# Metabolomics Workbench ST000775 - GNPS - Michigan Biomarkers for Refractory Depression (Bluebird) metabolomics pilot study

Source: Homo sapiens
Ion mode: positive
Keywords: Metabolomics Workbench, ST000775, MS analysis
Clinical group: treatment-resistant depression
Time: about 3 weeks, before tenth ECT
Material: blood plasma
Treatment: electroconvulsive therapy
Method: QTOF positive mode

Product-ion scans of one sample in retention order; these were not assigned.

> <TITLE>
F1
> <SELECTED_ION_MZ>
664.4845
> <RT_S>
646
idx | Product m/z | height [%]
----- | ----- | -----
1 | 161.134 | 4
2 | 369.352 | 100
3 | 369.385 | 6
4 | 496.281 | 6
5 | 552.315 | 5
6 | 552.338 | 6
7 | 608.387 | 18
8 | 647.540 | 7
9 | 647.582 | 4
10 | 664.493 | 10

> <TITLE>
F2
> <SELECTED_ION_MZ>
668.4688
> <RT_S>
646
idx | Product m/z | height [%]
----- | ----- | -----
1 | 147.116 | 3
2 | 161.132 | 3
3 | 369.351 | 46
4 | 370.354 | 100
5 | 371.358 | 73

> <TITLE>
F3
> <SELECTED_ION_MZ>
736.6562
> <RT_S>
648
idx | Product m/z | height [%]
----- | ----- | -----
1 | 88.076 | 38
2 | 179.003 | 4
3 | 259.240 | 3
4 | 369.351 | 27
5 | 431.273 | 4
6 | 611.267 | 3
7 | 683.570 | 4
8 | 701.577 | 10
9 | 719.600 | 5
10 | 736.662 | 100

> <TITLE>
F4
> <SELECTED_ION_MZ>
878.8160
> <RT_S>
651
idx | Product m/z | height [%]
----- | ----- | -----
1 | 265.253 | 6
2 | 551.502 | 13
3 | 577.514 | 82
4 | 579.529 | 81
5 | 605.545 | 100
6 | 607.161 | 6
7 | 607.551 | 5
8 | 861.788 | 9
9 | 876.000 | 7
10 | 878.809 | 52

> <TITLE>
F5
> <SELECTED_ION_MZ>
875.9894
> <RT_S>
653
idx | Product m/z | height [%]
----- | ----- | -----
1 | 263.237 | 3
2 | 575.502 | 49
3 | 576.507 | 89
4 | 577.516 | 48
5 | 578.522 | 80
6 | 601.518 | 46
7 | 602.522 | 100
8 | 603.536 | 7
9 | 604.536 | 9
10 | 858.759 | 19

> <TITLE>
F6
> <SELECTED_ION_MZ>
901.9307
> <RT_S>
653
idx | Product m/z | height [%]
----- | ----- | -----
1 | 578.530 | 9
2 | 600.508 | 10
3 | 601.517 | 52
4 | 602.520 | 100
5 | 602.620 | 32
6 | 603.533 | 29
7 | 604.536 | 60
8 | 628.541 | 10
9 | 884.777 | 23
10 | 884.888 | 13

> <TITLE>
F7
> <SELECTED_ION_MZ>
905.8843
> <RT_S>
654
idx | Product m/z | height [%]
----- | ----- | -----
1 | 577.518 | 17
2 | 578.521 | 27
3 | 603.532 | 69
4 | 604.535 | 90
5 | 605.547 | 78
6 | 606.550 | 100
7 | 607.568 | 21
8 | 608.566 | 36
9 | 631.565 | 21
10 | 632.568 | 40

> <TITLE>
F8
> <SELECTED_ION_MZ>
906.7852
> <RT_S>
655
idx | Product m/z | height [%]
----- | ----- | -----
1 | 577.516 | 37
2 | 603.532 | 20
3 | 604.536 | 64
4 | 605.541 | 88
5 | 606.552 | 72
6 | 607.558 | 100
7 | 608.567 | 18
8 | 609.571 | 19
9 | 632.565 | 12
10 | 633.578 | 37

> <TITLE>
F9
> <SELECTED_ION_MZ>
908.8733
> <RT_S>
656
idx | Product m/z | height [%]
----- | ----- | -----
1 | 577.512 | 28
2 | 578.520 | 63
3 | 579.522 | 63
4 | 605.541 | 44
5 | 606.548 | 77
6 | 607.556 | 99
7 | 608.563 | 100
8 | 609.570 | 77
9 | 634.585 | 51
10 | 635.588 | 54

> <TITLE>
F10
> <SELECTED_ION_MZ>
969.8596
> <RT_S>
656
idx | Product m/z | height [%]
----- | ----- | -----
1 | 601.504 | 6
2 | 603.525 | 8
3 | 629.534 | 7
4 | 631.562 | 12
5 | 631.586 | 6
6 | 633.578 | 13
7 | 657.585 | 4
8 | 672.589 | 8
9 | 952.840 | 4
10 | 969.859 | 100

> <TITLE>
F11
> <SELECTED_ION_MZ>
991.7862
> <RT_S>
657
idx | Product m/z | height [%]
----- | ----- | -----
1 | 341.103 | 100
2 | 341.125 | 27
3 | 897.776 | 58
4 | 909.765 | 25
5 | 909.779 | 65
6 | 909.795 | 26
7 | 910.508 | 21
8 | 931.630 | 44
9 | 956.819 | 22
10 | 974.943 | 22

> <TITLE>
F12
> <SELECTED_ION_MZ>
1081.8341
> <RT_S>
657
idx | Product m/z | height [%]
----- | ----- | -----
1 | 116.967 | 5
2 | 195.036 | 83
3 | 369.355 | 14
4 | 370.354 | 11
5 | 371.359 | 3
6 | 1021.826 | 2
7 | 1021.926 | 4
8 | 1021.958 | 2
9 | 1081.832 | 100
